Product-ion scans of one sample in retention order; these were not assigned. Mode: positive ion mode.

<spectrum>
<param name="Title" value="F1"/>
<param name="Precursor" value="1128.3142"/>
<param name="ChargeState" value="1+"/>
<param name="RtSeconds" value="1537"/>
<mass_to_charge>221.0840 355.0697 281.0507 341.0172 149.0447 225.0426 299.0610 359.0273 356.0712 285.0088</mass_to_charge>
<ab>1000 890 799 744 677 643 497 425 357 344</ab>
</spectrum>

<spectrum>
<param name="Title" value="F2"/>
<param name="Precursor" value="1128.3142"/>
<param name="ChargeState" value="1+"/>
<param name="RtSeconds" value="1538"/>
<mass_to_charge>355.0692 221.0838 341.0173 281.0502 359.0275 149.0447 299.0610 225.0423 285.0088 239.0943</mass_to_charge>
<ab>1000 912 884 773 566 524 512 443 385 306</ab>
</spectrum>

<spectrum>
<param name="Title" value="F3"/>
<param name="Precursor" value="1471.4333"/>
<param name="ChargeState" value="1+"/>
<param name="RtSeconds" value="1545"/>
<mass_to_charge>1423.5601 1422.7981 1422.0023 1201.3705 1421.1844 1127.5160 1200.1796</mass_to_charge>
<ab>1000 296 168 62 31 29 26</ab>
</spectrum>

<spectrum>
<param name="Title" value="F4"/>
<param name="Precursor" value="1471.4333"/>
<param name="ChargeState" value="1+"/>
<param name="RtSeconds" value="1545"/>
<mass_to_charge>1422.3260 1421.6874 1452.8676 1420.6475 1200.3804 1453.6237 1411.8486 1413.0084 1021.8849 1050.5317</mass_to_charge>
<ab>1000 381 55 52 45 32 28 27 25 22</ab>
</spectrum>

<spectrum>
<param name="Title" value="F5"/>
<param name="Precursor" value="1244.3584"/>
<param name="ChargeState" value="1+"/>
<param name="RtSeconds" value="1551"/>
<mass_to_charge>1186.6865 1227.4535 1209.8473 1102.2213 1104.3162 455.2571 996.9045 850.4559 1064.0415 1161.0541</mass_to_charge>
<ab>1000 948 823 559 506 499 493 444 429 406</ab>
</spectrum>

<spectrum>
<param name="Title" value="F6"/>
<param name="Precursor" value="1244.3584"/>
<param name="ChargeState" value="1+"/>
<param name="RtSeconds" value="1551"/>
<mass_to_charge>1159.0227 1227.2902 1226.2727 1187.5062 1032.5813 847.7827 988.7498 1207.1311 1190.3173 956.6239</mass_to_charge>
<ab>1000 997 901 615 445 433 366 332 316 240</ab>
</spectrum>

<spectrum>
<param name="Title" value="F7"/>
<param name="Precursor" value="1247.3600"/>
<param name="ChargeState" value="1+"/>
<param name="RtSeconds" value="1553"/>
<mass_to_charge>1229.5400 1184.7690 1230.4285 1021.0079 1059.9965 649.5674 832.8643 849.6683 1135.2708 879.4548</mass_to_charge>
<ab>1000 752 602 432 334 315 304 294 273 271</ab>
</spectrum>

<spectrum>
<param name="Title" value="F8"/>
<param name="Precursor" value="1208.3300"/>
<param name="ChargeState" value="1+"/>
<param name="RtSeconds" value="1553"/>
<mass_to_charge>1193.2386 926.6045 669.3118 829.7529 951.0623 292.0673 153.8302 170.7988 558.6238 503.5549</mass_to_charge>
<ab>1000 699 661 651 640 601 593 590 588 584</ab>
</spectrum>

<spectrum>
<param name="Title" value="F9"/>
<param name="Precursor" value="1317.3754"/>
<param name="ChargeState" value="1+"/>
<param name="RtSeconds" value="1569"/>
<mass_to_charge>1258.6132 1136.0385 1300.5747 1274.2592 1260.4554 1145.2999 489.4468 1264.2372 872.9543 1189.2249</mass_to_charge>
<ab>1000 794 683 488 431 426 410 401 378 349</ab>
</spectrum>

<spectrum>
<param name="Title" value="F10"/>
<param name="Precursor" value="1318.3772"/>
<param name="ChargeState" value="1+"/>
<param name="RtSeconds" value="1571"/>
<mass_to_charge>1303.0709 1234.9489 1260.3580 615.6076 561.2745 1232.5405 1052.9968 1218.3220 1285.2551 1281.8954</mass_to_charge>
<ab>1000 616 560 449 420 370 346 345 299 286</ab>
</spectrum>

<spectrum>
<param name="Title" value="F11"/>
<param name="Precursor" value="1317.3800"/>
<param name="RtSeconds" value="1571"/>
<mass_to_charge>1299.2405 1281.9290 1300.1252 1188.3503 1254.5933 1257.2330 1203.1792 1271.7423 1259.7262 968.7894</mass_to_charge>
<ab>1000 546 531 431 369 315 299 297 268 264</ab>
</spectrum>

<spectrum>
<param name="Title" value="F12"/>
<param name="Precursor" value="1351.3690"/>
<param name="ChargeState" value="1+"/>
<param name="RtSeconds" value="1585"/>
<mass_to_charge>221.0841 281.0504 225.0425 341.0168 149.0445 299.0613 355.0701 359.0278 285.0084 266.9987</mass_to_charge>
<ab>1000 848 763 726 594 570 509 486 392 297</ab>
</spectrum>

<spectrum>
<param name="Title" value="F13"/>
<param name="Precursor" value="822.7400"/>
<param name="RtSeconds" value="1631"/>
<mass_to_charge>523.5037 549.5463 522.5237 551.5391 550.5562 805.7971 548.5565 577.5491 576.5638 521.5259</mass_to_charge>
<ab>1000 972 932 881 804 641 632 564 400 322</ab>
</spectrum>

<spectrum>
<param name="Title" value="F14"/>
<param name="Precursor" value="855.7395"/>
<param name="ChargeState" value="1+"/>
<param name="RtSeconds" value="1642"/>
<mass_to_charge>599.6086 837.8728 525.5602 573.5929 543.5611 601.5736 743.7742 757.7762 771.7869 313.3384</mass_to_charge>
<ab>1000 302 73 64 57 50 49 45 36 34</ab>
</spectrum>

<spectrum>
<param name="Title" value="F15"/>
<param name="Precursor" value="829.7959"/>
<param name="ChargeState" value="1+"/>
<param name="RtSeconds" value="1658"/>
<mass_to_charge>570.5463 523.4727 225.2222 95.0853 272.2925 109.1010 94.9670 542.3723 758.8488 215.9159</mass_to_charge>
<ab>1000 424 107 72 58 34 32 31 30 30</ab>
</spectrum>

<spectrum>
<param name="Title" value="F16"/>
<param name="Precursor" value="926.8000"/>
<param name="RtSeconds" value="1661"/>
<mass_to_charge>909.8008 604.5648 605.5609 908.8187 603.5624 626.5501 627.5488 625.5421 624.5527 652.5950</mass_to_charge>
<ab>1000 723 509 504 351 203 180 133 92 91</ab>
</spectrum>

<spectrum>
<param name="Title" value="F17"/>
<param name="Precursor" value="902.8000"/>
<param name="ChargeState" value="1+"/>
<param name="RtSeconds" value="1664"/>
<mass_to_charge>602.7006 603.6303 885.9019 884.9692 604.6096 601.7590 605.5804 867.9271 866.9266</mass_to_charge>
<ab>1000 678 549 498 409 385 207 66 50</ab>
</spectrum>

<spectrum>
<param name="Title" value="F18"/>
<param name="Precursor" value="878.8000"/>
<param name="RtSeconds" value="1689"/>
<mass_to_charge>578.6237 604.6442 579.5014 577.7239 605.5739 603.6834 861.8842 860.8965</mass_to_charge>
<ab>1000 603 578 414 333 202 181 151</ab>
</spectrum>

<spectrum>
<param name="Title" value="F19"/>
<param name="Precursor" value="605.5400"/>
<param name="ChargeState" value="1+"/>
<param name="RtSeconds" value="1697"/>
<mass_to_charge>265.3300 266.2981 530.5469 340.3484 339.3450 321.3219 322.3113 248.2957 320.3202 267.3011</mass_to_charge>
<ab>1000 764 287 257 214 203 194 176 121 119</ab>
</spectrum>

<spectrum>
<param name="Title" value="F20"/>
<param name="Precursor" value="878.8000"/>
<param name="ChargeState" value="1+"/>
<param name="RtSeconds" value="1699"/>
<mass_to_charge>578.6709 579.6253 605.6229 604.6429 577.6583 861.9163 603.6646 580.6202 581.6119 576.6586</mass_to_charge>
<ab>1000 954 699 608 415 305 179 173 140 128</ab>
</spectrum>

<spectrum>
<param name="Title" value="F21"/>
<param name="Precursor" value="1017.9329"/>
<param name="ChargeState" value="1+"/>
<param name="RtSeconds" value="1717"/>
<mass_to_charge>369.3915 649.6954 647.6930 493.5485 565.5524 729.7030 737.8754 661.6711 243.2319 259.2745</mass_to_charge>
<ab>1000 589 284 86 71 50 41 29 26 23</ab>
</spectrum>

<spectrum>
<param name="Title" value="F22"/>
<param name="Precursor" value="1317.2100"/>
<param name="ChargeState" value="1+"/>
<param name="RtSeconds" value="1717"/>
<mass_to_charge>1299.2593 487.2971 1298.4274 1185.0521 1059.2883 1045.0365 857.6149 878.8652 910.5699 776.4764</mass_to_charge>
<ab>1000 462 376 343 341 297 276 266 266 250</ab>
</spectrum>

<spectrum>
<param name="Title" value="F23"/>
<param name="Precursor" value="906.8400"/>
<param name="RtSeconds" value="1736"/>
<mass_to_charge>607.6439 606.6630 605.6575 604.6691 889.9346 603.6754 608.6429 609.6746 633.6566 577.6066</mass_to_charge>
<ab>1000 990 947 771 267 253 159 156 135 130</ab>
</spectrum>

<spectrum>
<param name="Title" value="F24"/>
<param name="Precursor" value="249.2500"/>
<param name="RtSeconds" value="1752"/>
<mass_to_charge>132.1091 118.1078 231.1839</mass_to_charge>
<ab>1000 297 97</ab>
</spectrum>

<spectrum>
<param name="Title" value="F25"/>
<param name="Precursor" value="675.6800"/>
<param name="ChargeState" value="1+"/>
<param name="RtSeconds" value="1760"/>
<mass_to_charge>306.2630 305.2996 307.2590 658.5933 657.6729 371.4352</mass_to_charge>
<ab>1000 860 384 30 28 26</ab>
</spectrum>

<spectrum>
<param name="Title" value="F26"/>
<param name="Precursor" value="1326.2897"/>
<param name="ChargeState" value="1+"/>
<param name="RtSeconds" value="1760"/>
<mass_to_charge>1309.3281 673.6497 1097.9198 1195.5627 884.9440 1088.2150 1096.3818 753.8826 1292.1371 1043.0131</mass_to_charge>
<ab>1000 840 624 428 385 363 355 352 343 307</ab>
</spectrum>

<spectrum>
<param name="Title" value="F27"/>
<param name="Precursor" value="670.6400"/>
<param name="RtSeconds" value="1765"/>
<mass_to_charge>652.6398 303.2793 653.5711 370.3710 371.3993 311.3444 611.5931 612.5038 283.2838 369.4019</mass_to_charge>
<ab>1000 697 685 683 492 296 295 282 279 252</ab>
</spectrum>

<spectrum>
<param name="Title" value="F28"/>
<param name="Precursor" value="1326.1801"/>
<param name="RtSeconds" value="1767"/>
<mass_to_charge>673.6949 674.8309 1307.8318 1086.0148 1197.1807 1296.2019 909.8673 723.8778 1226.0958 1308.5623</mass_to_charge>
<ab>1000 966 592 549 507 397 375 315 311 277</ab>
</spectrum>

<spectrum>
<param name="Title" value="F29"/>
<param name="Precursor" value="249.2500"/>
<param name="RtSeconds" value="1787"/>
<mass_to_charge>132.1363 118.1337 231.1575 189.1815</mass_to_charge>
<ab>1000 330 119 28</ab>
</spectrum>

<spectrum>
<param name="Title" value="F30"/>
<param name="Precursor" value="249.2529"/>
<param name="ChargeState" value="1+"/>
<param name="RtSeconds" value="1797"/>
<mass_to_charge>132.1199 118.1113 231.1469 189.1460 203.0749</mass_to_charge>
<ab>1000 305 115 25 24</ab>
</spectrum>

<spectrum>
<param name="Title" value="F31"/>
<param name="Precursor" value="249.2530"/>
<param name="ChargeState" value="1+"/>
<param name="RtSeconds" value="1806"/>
<mass_to_charge>132.1320 231.1550 203.1903</mass_to_charge>
<ab>1000 96 30</ab>
</spectrum>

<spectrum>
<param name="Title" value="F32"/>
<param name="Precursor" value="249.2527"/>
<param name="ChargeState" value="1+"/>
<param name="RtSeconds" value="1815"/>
<mass_to_charge>132.1558 118.1208 231.1601 189.1545 203.2228</mass_to_charge>
<ab>1000 314 113 25 21</ab>
</spectrum>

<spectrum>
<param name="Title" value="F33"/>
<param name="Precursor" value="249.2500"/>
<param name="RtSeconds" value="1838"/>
<mass_to_charge>132.1285 118.1338 231.1522 189.0854 203.1215</mass_to_charge>
<ab>1000 290 104 22 21</ab>
</spectrum>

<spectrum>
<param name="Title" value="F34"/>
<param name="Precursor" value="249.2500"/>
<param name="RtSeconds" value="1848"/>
<mass_to_charge>132.1219 118.1334 231.1474 207.1573</mass_to_charge>
<ab>1000 272 122 22</ab>
</spectrum>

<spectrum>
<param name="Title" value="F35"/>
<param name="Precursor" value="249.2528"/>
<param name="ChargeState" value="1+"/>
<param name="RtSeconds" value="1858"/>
<mass_to_charge>132.1269 118.1018 231.1979 189.1935</mass_to_charge>
<ab>1000 292 117 27</ab>
</spectrum>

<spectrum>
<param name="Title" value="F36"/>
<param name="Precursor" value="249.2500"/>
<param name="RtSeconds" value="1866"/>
<mass_to_charge>132.1141 118.0974 231.1618 189.1479</mass_to_charge>
<ab>1000 269 115 26</ab>
</spectrum>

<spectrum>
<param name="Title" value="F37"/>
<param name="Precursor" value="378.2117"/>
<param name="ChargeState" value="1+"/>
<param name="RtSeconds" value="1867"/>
<mass_to_charge>378.2146 361.1773 360.2652 318.1848 319.1671 113.0513 332.3505 336.1989 195.1712 157.0923</mass_to_charge>
<ab>1000 175 169 100 68 46 45 45 40 39</ab>
</spectrum>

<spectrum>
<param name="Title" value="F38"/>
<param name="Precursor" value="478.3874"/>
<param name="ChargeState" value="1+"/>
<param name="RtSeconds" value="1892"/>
<mass_to_charge>478.3836 461.3672 460.4014 419.3111 443.3189 418.3684 421.3007 420.2208 417.7596 442.2810</mass_to_charge>
<ab>1000 368 301 185 106 93 82 81 74 60</ab>
</spectrum>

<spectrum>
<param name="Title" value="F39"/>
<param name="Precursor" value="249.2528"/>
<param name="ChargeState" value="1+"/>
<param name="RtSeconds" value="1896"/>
<mass_to_charge>132.0975 118.1210 231.2021 189.1011 207.2344 191.1479</mass_to_charge>
<ab>1000 299 95 23 22 21</ab>
</spectrum>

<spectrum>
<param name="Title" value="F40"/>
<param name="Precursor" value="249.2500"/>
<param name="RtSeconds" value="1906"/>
<mass_to_charge>132.1262 118.1386 231.2054</mass_to_charge>
<ab>1000 288 122</ab>
</spectrum>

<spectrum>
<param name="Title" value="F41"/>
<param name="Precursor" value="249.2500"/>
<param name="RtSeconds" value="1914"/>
<mass_to_charge>132.1209 118.1325 231.1755</mass_to_charge>
<ab>1000 288 99</ab>
</spectrum>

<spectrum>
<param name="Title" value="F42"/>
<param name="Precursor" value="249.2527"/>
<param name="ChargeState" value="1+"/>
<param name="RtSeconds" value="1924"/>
<mass_to_charge>132.1293 118.1381 231.1664 189.1491</mass_to_charge>
<ab>1000 324 112 24</ab>
</spectrum>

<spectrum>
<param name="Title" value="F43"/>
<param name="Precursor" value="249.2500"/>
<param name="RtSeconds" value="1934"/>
<mass_to_charge>132.1261 118.1347 231.1600</mass_to_charge>
<ab>1000 298 105</ab>
</spectrum>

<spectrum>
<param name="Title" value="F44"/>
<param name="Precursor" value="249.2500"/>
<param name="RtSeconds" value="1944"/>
<mass_to_charge>132.0786 118.1034 231.1084 189.1300 203.1421 232.1736</mass_to_charge>
<ab>1000 289 90 27 24 20</ab>
</spectrum>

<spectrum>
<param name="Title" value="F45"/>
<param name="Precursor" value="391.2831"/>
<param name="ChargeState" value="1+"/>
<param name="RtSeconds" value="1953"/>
<mass_to_charge>391.2889 148.9969 280.1355 279.0989 374.2738 149.9935 113.0809 375.1844 166.9640 114.0800</mass_to_charge>
<ab>1000 559 505 307 303 272 190 176 139 96</ab>
</spectrum>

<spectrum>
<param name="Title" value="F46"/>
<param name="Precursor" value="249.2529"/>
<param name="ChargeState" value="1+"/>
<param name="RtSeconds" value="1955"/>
<mass_to_charge>132.1166 118.0771 231.1127 203.1364 189.0929 207.1450</mass_to_charge>
<ab>1000 303 129 32 27 21</ab>
</spectrum>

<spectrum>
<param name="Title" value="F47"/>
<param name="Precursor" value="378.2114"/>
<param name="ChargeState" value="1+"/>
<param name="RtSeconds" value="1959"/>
<mass_to_charge>99.0437 360.2670 318.2094 142.0987 317.1461 360.2197 164.1076 231.9324 96.9827</mass_to_charge>
<ab>1000 560 540 533 511 480 420 411 380</ab>
</spectrum>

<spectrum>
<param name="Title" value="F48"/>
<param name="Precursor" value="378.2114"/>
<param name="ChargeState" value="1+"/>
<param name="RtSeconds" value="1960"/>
<mass_to_charge>360.2610 361.2654 318.2173 319.1908 334.2336 320.1617 123.0657 343.2923 115.1299 97.1350</mass_to_charge>
<ab>1000 581 345 272 210 190 152 146 127 109</ab>
</spectrum>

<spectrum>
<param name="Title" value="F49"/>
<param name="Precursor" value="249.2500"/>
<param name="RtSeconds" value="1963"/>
<mass_to_charge>132.1203 118.1345 231.1507 189.1516 207.1432 221.2449 203.1687</mass_to_charge>
<ab>1000 313 85 31 28 22 21</ab>
</spectrum>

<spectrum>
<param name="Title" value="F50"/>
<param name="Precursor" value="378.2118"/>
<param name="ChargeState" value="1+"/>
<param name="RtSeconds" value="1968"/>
<mass_to_charge>360.2680 123.0805 97.0642 199.1318 318.1681 99.0432 101.0609 360.1173 224.9506 225.8432</mass_to_charge>
<ab>1000 748 717 540 522 498 494 471 422 415</ab>
</spectrum>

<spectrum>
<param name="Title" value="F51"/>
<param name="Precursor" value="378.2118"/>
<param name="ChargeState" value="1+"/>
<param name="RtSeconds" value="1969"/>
<mass_to_charge>360.2742 361.2494 318.0557 319.2084 248.1340 157.1541 343.0901 97.1261 115.1300 342.0082</mass_to_charge>
<ab>1000 504 316 265 169 157 148 127 116 95</ab>
</spectrum>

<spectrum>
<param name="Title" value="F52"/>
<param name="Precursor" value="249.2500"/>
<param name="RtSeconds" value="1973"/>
<mass_to_charge>132.1210 118.1202 231.1474</mass_to_charge>
<ab>1000 324 109</ab>
</spectrum>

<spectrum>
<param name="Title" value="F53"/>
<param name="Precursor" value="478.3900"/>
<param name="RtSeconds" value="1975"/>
<mass_to_charge>461.3326 460.4545 418.4000 419.2207 421.2714 443.2707 420.2898 459.7206 391.3345 393.2973</mass_to_charge>
<ab>1000 896 382 367 285 266 214 168 164 162</ab>
</spectrum>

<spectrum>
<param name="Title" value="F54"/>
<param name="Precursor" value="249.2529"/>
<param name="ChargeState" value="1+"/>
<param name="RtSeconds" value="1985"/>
<mass_to_charge>132.1028 118.1293 231.1305 207.1361 203.2225</mass_to_charge>
<ab>1000 306 92 25 24</ab>
</spectrum>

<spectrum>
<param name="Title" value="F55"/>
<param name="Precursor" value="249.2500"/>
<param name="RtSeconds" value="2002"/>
<mass_to_charge>132.1302 118.0870 231.1252 189.1782 207.1083 203.1573 191.1340</mass_to_charge>
<ab>1000 303 121 24 23 23 21</ab>
</spectrum>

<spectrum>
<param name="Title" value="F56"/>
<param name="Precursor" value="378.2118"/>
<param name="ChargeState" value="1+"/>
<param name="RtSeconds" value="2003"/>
<mass_to_charge>360.2843 123.0796 360.2208 319.1575 318.2045 99.0431 133.0854 342.2029</mass_to_charge>
<ab>1000 963 897 869 788 719 711 548</ab>
</spectrum>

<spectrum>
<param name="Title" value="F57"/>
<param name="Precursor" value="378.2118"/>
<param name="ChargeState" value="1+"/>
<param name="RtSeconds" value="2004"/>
<mass_to_charge>360.2753 361.2838 318.1697 319.1203 98.9433 248.2159 334.0703 342.2468 157.1229 320.1471</mass_to_charge>
<ab>1000 604 338 196 157 149 129 126 118 108</ab>
</spectrum>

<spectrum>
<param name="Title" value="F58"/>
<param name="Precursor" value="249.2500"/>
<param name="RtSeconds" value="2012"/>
<mass_to_charge>132.1392 118.1215 231.1816 203.1858 189.1039</mass_to_charge>
<ab>1000 320 120 24 23</ab>
</spectrum>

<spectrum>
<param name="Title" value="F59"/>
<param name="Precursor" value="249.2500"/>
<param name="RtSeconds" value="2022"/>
<mass_to_charge>132.0898 118.0814 231.0974 203.1504 189.1424 207.1811</mass_to_charge>
<ab>1000 280 108 25 24 22</ab>
</spectrum>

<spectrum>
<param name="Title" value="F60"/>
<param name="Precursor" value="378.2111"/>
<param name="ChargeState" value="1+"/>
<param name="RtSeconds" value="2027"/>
<mass_to_charge>360.2688 99.0439 318.2238 225.1355 360.2067 101.0602 284.8095 272.8921 212.0291</mass_to_charge>
<ab>1000 689 595 562 535 530 523 496 418</ab>
</spectrum>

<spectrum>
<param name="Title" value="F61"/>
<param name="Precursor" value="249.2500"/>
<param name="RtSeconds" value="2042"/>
<mass_to_charge>132.1428 118.1325 231.1769 207.1430 189.0788</mass_to_charge>
<ab>1000 259 103 21 20</ab>
</spectrum>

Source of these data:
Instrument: LTQ Velos ETD
Method: LC-MS/MS lipidomics positive mode
Run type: pooled QC
Title: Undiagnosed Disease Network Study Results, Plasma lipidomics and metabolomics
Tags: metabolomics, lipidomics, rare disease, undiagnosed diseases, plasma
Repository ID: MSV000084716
